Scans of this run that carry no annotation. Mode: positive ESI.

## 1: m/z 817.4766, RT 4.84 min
mz = [133.085,817.476]
h = [2,100]

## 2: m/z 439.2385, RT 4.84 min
mz = [133.086,144.074,145.013,161.065,177.109,189.044,217.105,233.068,254.124,261.132,276.140,277.093,305.160,307.168,320.167,349.181,350.177,359.205,393.207,403.242,417.225,437.233,439.240]
h = [21,14,13,14,16,14,16,24,19,28,17,32,22,13,16,30,13,14,38,14,23,54,100]

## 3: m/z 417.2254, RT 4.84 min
mz = [133.087,144.074,173.075,177.111,189.042,233.072,261.135,277.095,298.151,349.183,359.203,393.208,395.205,395.716,417.225]
h = [25,11,12,14,9,11,12,13,10,24,12,26,9,8,100]

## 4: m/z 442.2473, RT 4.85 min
mz = [100.989,133.086,177.112,217.104,259.086,261.133,277.094,287.146,303.140,305.157,349.187,373.218,393.210,403.230,417.240,418.236,437.236,438.241,439.240,439.740,440.236,440.746,442.246]
h = [2,2,2,2,2,4,2,2,2,2,6,2,6,4,2,2,6,2,4,8,5,3,100]

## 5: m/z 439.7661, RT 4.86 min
mz = [133.085,143.106,166.088,177.112,189.044,207.052,217.104,233.067,251.079,254.130,259.086,261.129,277.097,305.158,321.121,349.181,373.219,393.210,394.214,395.216,409.178,417.214,437.237,437.897,438.234]
h = [28,17,31,32,19,24,19,37,20,17,24,22,18,34,25,56,21,87,19,22,21,26,100,22,24]

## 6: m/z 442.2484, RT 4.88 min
mz = [133.085,144.075,145.020,177.111,217.107,233.070,251.076,261.132,277.101,285.164,305.160,329.194,349.183,373.226,393.208,394.212,403.231,417.241,419.226,437.235,438.240,439.238,439.739,440.240,440.736,442.247]
h = [6,2,2,5,3,3,2,5,3,2,4,2,9,2,9,2,3,2,3,9,3,6,9,2,2,100]

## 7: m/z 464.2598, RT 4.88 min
mz = [133.085,144.073,207.053,217.098,259.090,277.095,305.156,349.188,393.208,403.231,437.233,438.242,439.234,442.234,447.252,461.250,461.751,462.255,464.259]
h = [3,1,1,2,2,1,3,3,5,2,8,2,2,2,2,5,5,4,100]

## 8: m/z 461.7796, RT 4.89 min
mz = [99.080,133.083,177.110,183.080,189.039,207.056,261.132,276.148,277.096,298.152,305.157,320.167,321.123,342.682,349.184,393.210,394.209,403.230,437.236,438.232,439.230]
h = [22,54,36,29,55,24,31,25,61,27,54,28,22,25,77,90,34,32,100,36,25]

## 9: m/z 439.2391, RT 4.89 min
mz = [133.085,144.078,177.115,189.043,207.061,217.103,218.101,233.068,261.128,262.134,276.140,277.092,305.156,307.166,349.181,350.193,359.204,393.209,394.212,395.208,403.231,417.225,417.721,437.233,439.238]
h = [25,11,11,13,7,8,11,16,16,8,7,9,19,8,22,14,17,18,8,11,9,29,19,34,100]

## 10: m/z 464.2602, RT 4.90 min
mz = [133.084,143.107,144.073,177.110,178.118,188.101,217.099,233.071,261.129,277.095,305.155,349.184,350.185,359.202,365.152,393.210,437.235,438.239,439.237,447.257,448.260,461.253,461.752,462.251,462.758,464.259]
h = [3,1,1,3,1,1,1,3,3,1,3,3,1,1,2,6,10,3,2,3,2,6,7,3,2,100]

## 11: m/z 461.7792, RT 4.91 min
mz = [99.080,133.085,166.087,177.111,189.045,207.054,217.105,233.069,251.083,261.133,277.097,305.123,305.160,306.158,349.180,359.204,393.209,394.216,403.231,417.247,437.235,438.242,439.232,439.735,447.254,448.265,453.204]
h = [21,66,16,29,18,14,15,20,19,30,22,18,53,18,41,23,94,23,18,16,100,21,44,22,38,16,15]

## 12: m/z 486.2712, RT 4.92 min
mz = [133.083,144.075,173.076,177.112,217.107,218.107,221.135,233.066,261.136,277.095,298.156,305.159,393.206,394.214,403.231,417.240,437.235,438.240,461.261,481.256,483.264,483.764,484.267,486.272]
h = [2,2,1,3,1,1,2,1,2,2,2,3,2,2,2,1,6,2,1,3,6,4,3,100]

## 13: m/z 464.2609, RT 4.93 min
mz = [133.086,144.074,173.075,177.112,189.045,193.063,217.103,233.068,261.131,277.101,305.156,320.174,321.124,347.171,349.184,373.216,393.211,403.231,404.227,437.235,438.236,439.240,447.255,461.254,461.754,462.253,462.754,464.260]
h = [5,3,3,3,4,2,3,3,5,4,3,2,2,3,6,2,8,3,2,6,3,2,3,10,9,7,2,100]

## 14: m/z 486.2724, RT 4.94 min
mz = [133.087,144.077,221.136,261.136,349.181,393.216,403.225,437.239,481.263,483.265,483.768,484.263,486.272]
h = [3,2,1,2,2,4,2,5,5,7,5,2,100]

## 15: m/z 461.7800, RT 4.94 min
mz = [133.084,144.078,145.017,152.061,177.111,199.099,217.106,221.136,261.127,298.153,303.142,305.159,349.184,364.193,373.209,393.208,394.212,403.225,437.240,439.236,447.259]
h = [65,25,22,20,55,27,20,20,49,29,19,45,72,22,21,94,30,23,100,27,37]

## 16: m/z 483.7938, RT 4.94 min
mz = [133.086,177.113,188.103,189.044,205.089,233.068,261.134,305.159,349.184,393.208,403.228,435.211,437.233,438.237,439.248,447.259,448.263,461.269,481.262,481.919,482.258]
h = [42,42,18,19,19,36,18,16,27,51,23,18,77,19,16,20,16,27,100,26,34]

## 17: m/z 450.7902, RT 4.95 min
mz = [133.087,177.113,305.157,349.188,373.220,393.210,417.237,437.235,447.259,449.271]
h = [9,10,7,21,5,17,9,11,6,100]

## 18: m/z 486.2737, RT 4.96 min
mz = [133.085,144.077,145.015,177.111,188.103,233.070,261.129,305.156,349.187,350.186,393.209,394.214,403.225,417.243,437.236,447.257,461.260,461.751,481.261,482.267,483.265,483.765,483.929,484.265,484.767,486.273]
h = [3,2,1,2,1,2,2,4,2,1,6,2,2,2,5,2,1,1,5,1,7,7,2,3,2,100]

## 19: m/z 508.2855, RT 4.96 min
mz = [133.085,144.074,177.112,240.109,261.136,305.156,349.185,393.211,403.229,437.238,464.263,481.263,483.274,491.281,505.275,505.778,506.289,508.286]
h = [4,3,2,2,1,1,3,3,1,3,1,3,1,2,5,5,2,100]

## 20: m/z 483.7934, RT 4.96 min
mz = [133.085,144.074,177.114,189.044,217.107,233.069,261.131,277.095,298.151,305.157,349.183,359.206,375.198,393.208,394.217,403.226,437.236,438.234,447.258,448.260,461.258,481.262,481.916,482.262]
h = [46,19,41,27,21,28,32,29,17,86,85,17,22,100,18,25,87,33,41,18,37,55,21,35]

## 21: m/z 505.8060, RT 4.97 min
mz = [99.079,133.084,177.114,226.096,240.115,261.128,349.187,393.213,437.237,447.250,481.264]
h = [46,83,44,28,28,43,38,47,58,37,100]

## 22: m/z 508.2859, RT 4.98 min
mz = [133.085,134.089,174.069,177.110,189.046,349.186,393.207,403.225,437.233,438.248,481.261,482.265,483.250,491.275,495.284,505.276,505.779,506.277,508.285]
h = [3,1,2,2,1,2,3,1,2,1,3,2,1,3,1,3,5,2,100]

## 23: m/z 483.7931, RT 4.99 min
mz = [133.085,143.107,144.075,145.015,177.112,221.133,261.125,305.160,306.166,349.184,393.209,394.220,403.234,437.236,447.257,461.261,481.262,482.263]
h = [100,22,47,25,48,45,28,45,20,69,85,28,46,79,27,24,70,31]

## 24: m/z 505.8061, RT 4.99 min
mz = [131.068,133.086,144.077,177.114,207.054,217.101,221.140,233.070,305.154,320.164,329.175,349.184,373.221,393.210,403.239,417.244,437.236,447.259,448.260,461.268,481.264,482.264,483.269,491.277]
h = [15,56,23,33,15,19,16,29,23,20,20,30,15,75,20,17,100,29,18,25,82,35,16,37]

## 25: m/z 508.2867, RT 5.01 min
mz = [133.085,144.075,166.093,174.075,177.113,189.038,218.096,221.143,233.069,261.134,277.097,305.155,321.126,349.183,393.207,404.235,437.236,461.274,479.249,481.262,482.272,491.284,505.278,505.780,506.279,508.285]
h = [5,4,2,2,4,1,2,2,2,3,1,4,2,5,7,2,8,2,1,5,3,3,8,7,3,100]

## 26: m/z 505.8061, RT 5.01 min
mz = [133.085,144.076,166.090,173.076,174.072,177.113,196.087,217.105,221.136,233.069,261.130,277.096,305.157,349.184,350.185,373.214,393.206,394.216,403.225,417.246,437.237,438.240,447.259,481.261,482.273,483.268,491.282]
h = [80,35,35,26,30,84,28,42,31,38,61,35,61,74,25,37,85,26,27,24,100,25,48,81,42,27,64]

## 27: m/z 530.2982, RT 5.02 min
mz = [134.087,349.186,394.213,481.272,525.280,527.292,527.789,530.298]
h = [3,3,3,3,7,4,5,100]

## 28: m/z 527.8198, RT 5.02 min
mz = [133.084,144.076,161.064,166.089,177.113,233.067,265.169,393.213,437.236,438.244,447.256,451.256,481.263,525.284,525.955,526.287]
h = [70,46,31,70,88,56,32,48,81,34,33,26,73,100,48,84]

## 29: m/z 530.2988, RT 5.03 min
mz = [133.086,144.077,177.109,233.072,261.131,277.092,278.099,305.156,349.180,393.209,394.214,437.235,438.240,461.270,481.264,482.268,483.274,491.280,506.281,525.286,526.289,527.291,527.789,527.957,528.289,528.618,528.797,530.299]
h = [3,1,2,1,1,1,1,1,4,4,1,4,1,1,4,1,1,2,1,3,2,5,6,5,6,3,1,100]

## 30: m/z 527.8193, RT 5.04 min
mz = [133.085,144.076,166.090,177.112,188.100,217.102,233.072,261.136,305.156,349.182,393.211,394.217,403.232,437.235,447.256,481.258,482.265,492.290,505.275,525.289,525.953,526.287]
h = [75,29,24,67,21,22,29,25,31,60,61,24,30,100,21,91,28,18,21,53,32,60]

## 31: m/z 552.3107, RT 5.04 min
mz = [117.959,133.086,166.089,481.263,525.297,528.293,549.304,552.311]
h = [6,4,5,5,6,4,6,100]

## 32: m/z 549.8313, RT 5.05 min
mz = [115.961,117.956,119.956,133.090,177.113,262.127,393.216,481.265,525.294]
h = [100,85,58,75,55,53,85,76,74]

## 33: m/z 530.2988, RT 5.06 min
mz = [131.062,133.085,155.099,175.099,177.111,178.113,188.101,196.087,221.140,261.135,277.095,305.156,349.185,373.212,393.211,394.216,437.236,439.240,447.256,481.266,491.283,505.776,525.290,527.288,527.788,527.959,528.292,530.299]
h = [2,9,1,2,3,1,2,3,2,3,2,4,3,2,5,2,6,2,4,5,3,2,3,8,10,5,6,100]

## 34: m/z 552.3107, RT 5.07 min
mz = [117.957,133.084,144.076,177.112,349.181,393.213,437.239,447.260,481.260,482.264,491.300,495.285,505.312,525.291,526.290,535.305,536.309,549.303,549.802,550.309,550.802,552.311]
h = [1,3,2,2,1,2,5,1,3,1,2,1,1,3,1,2,1,3,5,4,1,100]

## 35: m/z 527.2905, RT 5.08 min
mz = [124.078,133.085,144.074,166.090,177.113,187.131,210.112,221.137,277.092,305.158,349.185,393.209,394.204,437.231,438.235,481.263,491.279,505.288,525.294,527.286]
h = [40,73,57,18,49,18,17,33,17,23,20,31,15,43,25,34,26,18,37,100]

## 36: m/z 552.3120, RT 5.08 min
mz = [133.085,144.076,166.088,177.111,188.100,221.139,233.071,287.154,305.158,349.185,393.212,394.214,407.227,417.233,437.236,447.256,461.273,481.262,482.268,525.287,535.315,549.304,549.803,550.305,552.311]
h = [6,3,3,4,2,2,2,1,2,3,5,2,1,1,6,2,1,4,2,3,2,4,6,2,100]

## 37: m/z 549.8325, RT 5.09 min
mz = [102.064,115.962,133.085,144.075,166.088,177.113,178.120,188.104,217.103,221.139,233.071,305.158,349.188,391.199,393.215,435.220,437.233,438.243,447.255,461.267,481.263,491.289,523.271,525.286,527.290]
h = [20,13,100,35,25,51,14,20,16,14,22,16,19,17,55,13,84,22,18,16,60,14,13,33,15]

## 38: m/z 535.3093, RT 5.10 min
mz = [103.038,133.086,144.075,166.088,177.114,221.135,437.235]
h = [26,100,64,57,39,28,31]

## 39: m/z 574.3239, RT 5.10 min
mz = [133.084,134.088,144.074,177.111,305.157,393.203,437.236,481.258,491.286,525.292,549.313,569.320,571.319,571.819,571.981,572.319,572.654,574.325]
h = [5,2,3,3,2,3,3,6,2,7,2,3,4,4,6,8,3,100]

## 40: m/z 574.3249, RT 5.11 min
mz = [133.085,144.074,160.040,177.112,205.075,217.103,261.133,305.154,349.181,350.192,393.212,437.233,447.268,481.263,482.266,491.282,505.297,525.288,526.288,569.318,571.317,571.820,571.982,572.318,572.648,572.814,574.325]
h = [4,2,2,3,2,2,2,2,2,1,2,5,2,5,2,1,1,5,2,3,6,8,13,10,6,2,100]

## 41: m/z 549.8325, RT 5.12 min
mz = [115.961,117.958,133.086,144.074,155.103,175.095,177.113,393.207,437.244,481.260,482.267,491.283]
h = [46,70,100,65,35,46,35,88,58,45,38,49]

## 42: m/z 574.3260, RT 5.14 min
mz = [133.086,144.074,146.089,166.089,177.114,188.100,189.038,221.140,305.162,349.185,393.210,437.238,481.260,482.265,491.286,525.285,570.304,571.307,571.818,571.984,572.315,572.644,574.323]
h = [8,3,5,3,5,5,3,4,3,6,6,4,6,3,5,4,3,6,3,11,12,3,100]

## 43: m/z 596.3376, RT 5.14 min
mz = [133.086,144.076,147.044,166.090,177.113,199.096,232.125,261.135,305.155,349.182,394.211,437.238,481.260,482.260,491.275,525.289,535.317,569.311,593.331,593.834,594.332,596.339]
h = [5,3,2,2,2,1,2,2,1,2,2,6,3,1,2,4,2,2,6,5,3,100]

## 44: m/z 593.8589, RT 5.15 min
mz = [133.086,144.078,147.043,166.086,177.113,188.104,210.112,221.139,261.129,349.187,393.213,437.237,481.262,525.284,526.290,535.306,569.310]
h = [100,50,44,56,66,27,49,27,41,69,63,53,75,60,34,29,38]

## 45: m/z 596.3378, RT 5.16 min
mz = [133.085,144.076,147.042,166.090,175.100,177.111,188.100,221.142,232.130,277.094,349.188,393.213,437.231,481.261,482.260,525.288,569.318,579.337,593.329,594.329,596.336]
h = [13,13,3,4,3,9,3,4,3,4,5,5,5,5,3,5,5,4,5,5,100]

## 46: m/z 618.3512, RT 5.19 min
mz = [133.086,166.088,177.107,437.241,481.259,525.291,569.321,615.332,615.843,616.001,616.343,616.679,618.352]
h = [11,6,5,6,13,7,5,6,8,21,23,25,100]

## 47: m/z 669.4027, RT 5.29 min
mz = [133.086,221.137,667.382,669.403]
h = [4,4,8,100]

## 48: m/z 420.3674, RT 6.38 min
mz = [146.118,190.145,226.250,252.179,332.316,420.367]
h = [15,12,8,13,11,100]

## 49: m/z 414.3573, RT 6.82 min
mz = [158.976,159.979,160.973,227.013]
h = [100,8,32,4]

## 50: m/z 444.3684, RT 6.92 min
mz = [95.085,96.088,99.042,105.070,109.100,111.079,113.058,119.084,121.101,123.115,133.101,135.114,147.117,151.109,153.088,161.132,197.154,225.185,245.227,263.237,264.240,307.263,308.266,309.281,323.261,325.273,326.276,444.367]
h = [6,4,9,4,6,6,5,7,4,4,8,6,8,5,4,8,4,4,17,17,5,100,22,3,6,15,4,51]

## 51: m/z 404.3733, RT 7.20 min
mz = [102.089,208.154,254.280,404.373]
h = [14,9,5,100]

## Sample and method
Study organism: Homo sapiens
MS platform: maXis
Material: child mattress dust
Health: no asthma
Data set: Mattress Dust
MassIVE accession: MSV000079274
